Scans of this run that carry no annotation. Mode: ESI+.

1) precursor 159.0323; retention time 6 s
54.985 14
56.963 6
71.949 11
98.970 100
99.974 3
116.978 5

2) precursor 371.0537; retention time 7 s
57.074 3
59.063 57
88.939 7
116.967 41
129.053 7
134.979 10
146.869 3
147.061 5
192.902 6
195.035 77
212.934 11
232.982 36
241.181 3
250.866 7
250.994 18
264.926 7
266.997 4
268.265 8
268.958 28
282.916 7
284.999 7
292.884 9
292.891 6
293.004 41
295.021 4
308.920 11
311.005 23
328.815 2
329.003 41
354.369 4
355.066 4
371.049 100

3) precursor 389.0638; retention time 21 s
71.034 3
88.059 4
116.961 31
134.971 3
177.033 56
195.025 100
230.030 4
283.032 15
336.038 8
371.033 23

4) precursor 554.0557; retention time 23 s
112.897 100
114.893 67
136.933 36
166.950 13
193.997 11
253.978 26
262.757 13
270.826 7
276.896 7
292.864 21
292.887 32
294.866 14
318.715 7
320.714 7
392.653 65
421.927 34
421.955 8
424.933 34
456.880 18
459.882 35
459.901 35
510.119 37
514.850 28
517.814 37
517.843 94

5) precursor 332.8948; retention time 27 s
136.941 100
234.918 70
332.897 17

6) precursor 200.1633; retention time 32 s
54.990 6
55.057 4
56.965 5
71.954 4
97.106 5
98.977 100
104.074 4
116.988 2
140.003 11
147.114 2
158.998 10
159.037 9

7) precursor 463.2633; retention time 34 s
88.080 3
219.173 2
283.163 2
292.201 1
299.139 11
302.176 3
302.202 1
317.101 3
333.077 1
342.021 1
360.115 2
365.141 1
376.236 1
376.262 19
380.950 1
388.182 1
409.302 1
430.083 1
445.284 1
463.264 100

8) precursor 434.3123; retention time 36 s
59.063 16
107.086 3
108.089 2
119.086 31
120.089 21
121.092 6
135.081 13
136.084 8
137.087 3
281.136 2
282.141 4
283.146 5
376.258 3
399.205 2
416.217 3
417.218 86
434.312 100

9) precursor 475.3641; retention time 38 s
59.062 71
60.065 16
100.113 10
119.087 2
292.197 3
363.164 3
376.260 68
414.948 5
419.233 2
473.758 2
473.786 3
475.364 100

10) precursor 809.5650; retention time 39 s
376.260 14
377.262 21
378.263 9
393.285 10
394.289 13
395.293 8
434.312 100
453.166 18
809.558 5

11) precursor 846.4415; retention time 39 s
119.086 11
135.081 3
281.138 6
415.211 100
432.238 42
846.442 16

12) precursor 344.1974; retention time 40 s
59.063 45
85.028 17
89.059 2
98.983 3
115.055 5
135.044 4
145.068 3
152.055 4
153.071 4
171.047 3
174.994 8
183.175 5
201.052 23
241.240 2
251.002 6
286.148 42
327.018 8
327.080 100
327.220 14
344.201 47

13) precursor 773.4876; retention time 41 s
316.136 7
317.135 4
357.163 7
358.187 7
358.301 4
398.241 100
415.209 3
453.167 4
453.186 6
773.499 59

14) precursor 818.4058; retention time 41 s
105.068 2
119.085 12
135.081 5
267.123 2
281.138 9
367.995 3
369.171 4
387.184 29
404.208 13
404.243 2
415.213 100
432.239 46

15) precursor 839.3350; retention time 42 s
425.135 30
437.199 3
453.168 100
839.343 13

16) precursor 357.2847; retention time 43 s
85.029 4
91.058 3
135.116 2
149.135 3
159.116 2
175.149 3
183.092 4
198.087 3
199.126 4
210.091 3
211.086 6
212.101 6
215.178 2
226.095 3
227.120 18
228.092 6
239.084 5
240.090 18
243.111 10
247.094 3
247.169 3
252.099 3
255.113 100
257.127 3
257.143 3
261.189 4
269.125 5
275.197 3
285.121 3
287.134 2
296.988 2
297.123 68
315.136 52
338.964 3
339.240 4
339.269 4

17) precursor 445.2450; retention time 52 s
59.063 26
116.969 1
147.121 1
195.041 1
296.994 1
340.991 1
364.317 2
384.964 2
385.205 1
385.307 1
391.337 1
399.131 1
409.311 1
427.326 1
428.304 1
428.330 1
429.100 1
445.240 100

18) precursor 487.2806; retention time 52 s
59.063 18
73.076 1
100.111 1
119.089 1
195.033 1
211.028 1
232.981 1
293.109 1
335.197 1
388.205 1
388.338 1
406.948 1
424.972 1
427.014 5
427.023 1
427.228 1
445.020 2
487.279 100

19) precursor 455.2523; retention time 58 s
59.063 29
119.087 2
150.038 1
195.037 1
233.113 1
240.151 1
335.195 1
360.307 1
369.883 1
372.933 1
374.307 1
374.995 1
395.066 2
395.184 1
397.208 1
402.312 5
402.325 1
420.305 1
420.319 2
437.316 1
437.380 1
438.242 1
455.255 100

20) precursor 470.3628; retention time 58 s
69.074 1
89.061 6
133.084 6
135.115 1
149.028 1
177.114 5
186.075 2
215.200 2
221.139 2
239.151 2
257.221 1
259.226 3
283.177 3
327.202 20
371.330 4
375.315 1
389.339 25
399.310 3
399.329 3
407.353 5
409.303 2
416.350 2
417.027 1
417.291 2
417.334 18
435.347 19
453.316 2
453.347 63
470.367 100

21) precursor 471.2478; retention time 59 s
59.062 4
116.970 12
127.113 2
195.036 100
349.060 2
390.344 9
390.960 2
435.254 3
454.338 4
454.365 4
471.250 14

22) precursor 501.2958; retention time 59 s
59.063 17
81.069 1
227.178 2
277.209 2
298.945 1
337.202 1
360.270 1
381.126 1
381.144 1
396.980 1
397.032 5
419.111 1
421.061 1
441.107 1
441.134 10
443.254 1
465.374 7
484.389 9
499.769 2
501.298 100

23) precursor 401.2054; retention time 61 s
59.063 100
119.085 3
195.039 4
214.952 2
220.105 2
239.132 6
240.135 6
289.073 7
296.961 10
301.169 3
341.089 4
345.138 5
365.292 3
366.304 3
383.326 3

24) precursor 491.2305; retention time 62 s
59.063 27
81.070 1
157.103 2
280.990 2
286.246 1
317.236 1
325.217 3
345.249 1
368.983 3
369.002 2
371.215 5
379.167 1
379.175 4
385.339 2
395.325 6
403.357 3
409.341 2
431.176 6
431.234 3
431.247 1
432.213 2
432.232 9
435.220 1
437.358 5
455.357 4
456.392 2
472.970 2
473.364 9
474.305 2
489.710 3
491.226 100

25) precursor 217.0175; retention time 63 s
55.057 2
98.976 21
116.989 2
158.013 23
217.018 100

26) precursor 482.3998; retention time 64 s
67.056 3
89.061 10
133.085 12
177.102 5
177.115 4
185.136 4
215.181 5
221.144 4
259.235 7
261.220 3
279.234 21
283.176 50
285.219 4
297.217 4
303.234 6
313.242 4
315.234 6
331.264 6
335.215 3
345.288 6
383.337 5
387.333 17
393.316 4
401.336 32
403.341 6
405.336 7
411.324 24
411.343 6
419.337 4
419.356 7
422.223 6
429.337 76
447.345 100
465.330 3
465.359 65
482.402 95

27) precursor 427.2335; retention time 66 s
59.062 27
81.080 1
119.086 2
344.989 3
367.256 4
409.188 1
409.308 3
409.325 3
410.326 14
427.234 100

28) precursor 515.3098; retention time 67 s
59.062 14
119.086 1
184.067 2
195.036 2
195.042 2
217.020 5
237.088 5
237.100 1
321.245 8
416.214 6
454.944 3
471.364 5
515.310 100

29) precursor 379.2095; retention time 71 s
55.057 4
59.063 9
100.114 14
149.023 54
196.939 8
214.952 100
217.019 8
230.899 34
249.074 18
256.964 14
258.947 14
258.964 18
272.955 19
276.978 23
280.102 5
319.016 5

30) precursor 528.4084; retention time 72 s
89.061 11
101.021 3
133.084 10
141.155 4
161.135 3
189.189 3
223.168 6
229.216 4
249.189 4
251.188 3
273.242 6
291.232 4
297.228 4
315.236 16
329.253 5
335.289 8
349.312 5
351.252 11
363.279 6
379.284 2
415.354 5
433.362 7
439.368 12
451.373 5
457.374 5
475.375 22
493.379 30
493.394 10
511.393 65
528.403 100

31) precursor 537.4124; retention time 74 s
184.070 23
195.034 23
281.062 56
282.062 19
296.223 38
372.942 32
394.088 22
399.303 56
425.292 46
477.313 24
479.182 67
501.388 75
502.406 100
519.403 64

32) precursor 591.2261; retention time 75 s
116.967 9
184.075 3
195.036 100
397.290 6
531.246 5
531.333 3
532.249 17
574.233 3
591.229 23

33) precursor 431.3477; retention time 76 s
59.063 52
116.968 3
195.034 8
215.176 1
237.082 15
335.117 1
387.259 2
413.344 2
414.286 2
431.345 100

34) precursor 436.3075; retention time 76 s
71.088 14
85.101 15
113.062 5
127.164 4
133.087 27
147.080 12
165.092 44
193.013 64
247.212 5
256.967 61
257.224 11
277.970 5
306.129 11
306.151 52
324.163 35
359.299 19
364.722 13
373.303 13
377.119 32
377.137 13
383.297 51
401.301 20
401.320 40
419.328 100
427.798 60
436.306 44

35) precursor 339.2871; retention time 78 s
59.063 25
98.976 18
114.962 7
158.997 72
159.035 5
180.978 10
219.022 29
219.057 16
256.961 100
278.943 18
279.051 12
297.122 31

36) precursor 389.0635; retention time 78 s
116.968 29
134.978 4
195.036 100
371.057 23
389.062 7

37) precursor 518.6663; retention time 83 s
135.045 42
184.074 100
455.195 76
456.173 51
483.338 13

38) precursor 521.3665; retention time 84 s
86.099 5
104.108 23
105.111 6
125.001 7
184.074 100
185.077 28
338.280 3
444.258 2
503.334 44
519.678 3

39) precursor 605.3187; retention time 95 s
59.063 9
104.108 3
177.117 1
184.073 7
217.016 19
305.250 3
306.247 1
317.178 4
411.048 14
425.149 3
485.295 1
507.335 2
520.332 3
529.347 4
545.216 3
546.354 7
547.257 3
547.361 60
588.355 1
588.416 10
605.319 100

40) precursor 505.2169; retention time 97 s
55.054 6
59.063 47
134.090 3
333.304 14
361.213 15
362.209 15
364.293 100
445.255 16
487.340 29
488.333 11
488.356 93
505.220 93

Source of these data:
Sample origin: Homo sapiens
Clinical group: bipolar disorder (type I)
Method: positive mode QTOF
Material: fasted plasma
Title: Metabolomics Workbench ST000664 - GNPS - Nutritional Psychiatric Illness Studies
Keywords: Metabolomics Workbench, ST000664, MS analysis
